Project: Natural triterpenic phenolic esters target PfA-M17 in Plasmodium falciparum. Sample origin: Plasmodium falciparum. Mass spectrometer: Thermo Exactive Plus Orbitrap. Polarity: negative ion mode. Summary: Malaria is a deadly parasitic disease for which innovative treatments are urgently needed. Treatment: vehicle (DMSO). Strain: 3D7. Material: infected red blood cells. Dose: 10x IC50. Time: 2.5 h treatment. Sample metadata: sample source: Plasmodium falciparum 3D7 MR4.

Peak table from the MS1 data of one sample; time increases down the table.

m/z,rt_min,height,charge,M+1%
402.250,15.56,9.4e5,1,23
416.266,15.56,8.5e5,1,21
461.360,15.56,7.0e5,1,28
300.254,15.59,2.4e6,1,17
392.266,15.60,1.2e6,1,21
350.921,15.63,2.8e6,-,-
577.771,15.63,1.5e6,2,51
254.067,15.63,1.3e6,1,13
258.135,15.63,6.9e5,1,14
509.747,15.67,1.2e6,2,47
545.418,15.67,7.1e5,1,32
298.239,15.69,4.5e6,1,18
289.166,15.71,2.1e6,1,15
288.146,15.71,1.2e6,1,13
474.674,15.76,5.5e5,2,41
533.418,15.77,1.8e6,1,31
420.261,15.82,1.6e6,1,23
401.339,15.83,1.3e6,1,25
503.408,15.83,5.5e5,1,28
256.228,15.84,3.5e6,1,16
318.246,15.84,5.1e5,1,16
469.279,15.84,5.1e5,1,20
433.292,15.85,1.5e6,1,23
371.060,15.86,8.3e5,1,19
514.229,15.86,5.8e5,2,55
272.223,15.88,1.9e6,1,16
532.187,15.89,1.8e6,2,57
761.358,15.90,9.3e5,1,36
332.208,15.91,5.5e5,1,17
343.261,15.92,2.4e6,1,20
382.551,15.92,5.9e5,2,23
766.108,15.93,5.6e5,1,23
535.085,15.96,2.6e6,2,42
404.266,15.97,1.7e6,1,23
351.266,15.97,9.2e5,1,22
449.288,16.01,9.0e5,1,24
264.245,16.02,6.6e5,1,17
272.187,16.02,6.6e5,1,16
286.166,16.06,1.5e6,1,15
356.208,16.07,1.2e6,1,21
260.187,16.07,1.1e6,1,15
270.208,16.08,4.0e6,1,16
261.134,16.09,4.2e6,1,13
300.218,16.09,1.3e6,1,17
304.177,16.09,6.1e5,1,18
268.228,16.10,1.4e6,1,19
254.213,16.10,1.4e6,1,16
403.556,16.16,1.6e6,2,29
374.255,16.16,1.4e6,1,21
808.119,16.17,2.0e6,1,28
314.198,16.17,1.8e6,1,17
388.271,16.17,1.6e6,1,23
474.308,16.17,6.5e5,1,25
327.199,16.18,8.2e5,1,18
486.691,16.18,6.0e5,2,51
415.318,16.19,5.1e5,1,23
386.255,16.22,6.5e5,1,22
389.303,16.22,6.4e5,1,22
517.422,16.23,2.2e6,1,30
515.407,16.23,1.1e6,1,32
355.297,16.23,5.0e5,1,24
372.239,16.23,5.0e5,1,22
445.700,16.24,6.8e5,2,46
333.203,16.25,5.6e5,1,17
273.182,16.26,1.1e6,1,14
256.228,16.27,1.4e6,1,16
432.261,16.28,1.1e6,1,24
272.151,16.28,7.3e5,1,14
256.192,16.28,4.9e5,1,16
357.313,16.29,4.3e6,1,22
308.127,16.29,5.0e5,1,15
393.290,16.31,8.6e5,1,22
383.292,16.31,6.5e5,-,-
258.171,16.37,3.9e6,1,15
296.187,16.37,1.1e6,1,17
290.197,16.39,7.1e5,-,-
268.228,16.40,3.4e6,1,17
533.418,16.40,1.2e6,1,30
505.350,16.40,6.5e5,1,24
461.288,16.42,1.1e6,1,22
402.250,16.42,6.4e5,1,23
476.371,16.43,1.8e6,1,30
404.266,16.44,1.5e6,1,24
359.125,16.44,1.4e6,1,20
392.266,16.44,5.6e5,-,-
334.224,16.45,5.3e5,1,16
282.148,16.46,4.2e6,1,13
270.244,16.46,2.1e6,1,17
306.192,16.46,1.8e6,1,16
350.219,16.46,1.0e6,1,20
763.364,16.46,9.0e5,1,36
501.336,16.46,8.3e5,1,28
336.203,16.46,5.9e5,-,-
381.178,16.46,5.0e5,2,39
461.360,16.46,4.8e5,1,24
459.345,16.49,6.5e5,1,26
431.277,16.50,1.4e6,1,23
387.287,16.51,1.5e6,1,23
315.229,16.51,5.5e5,1,19
447.308,16.52,1.8e6,1,24
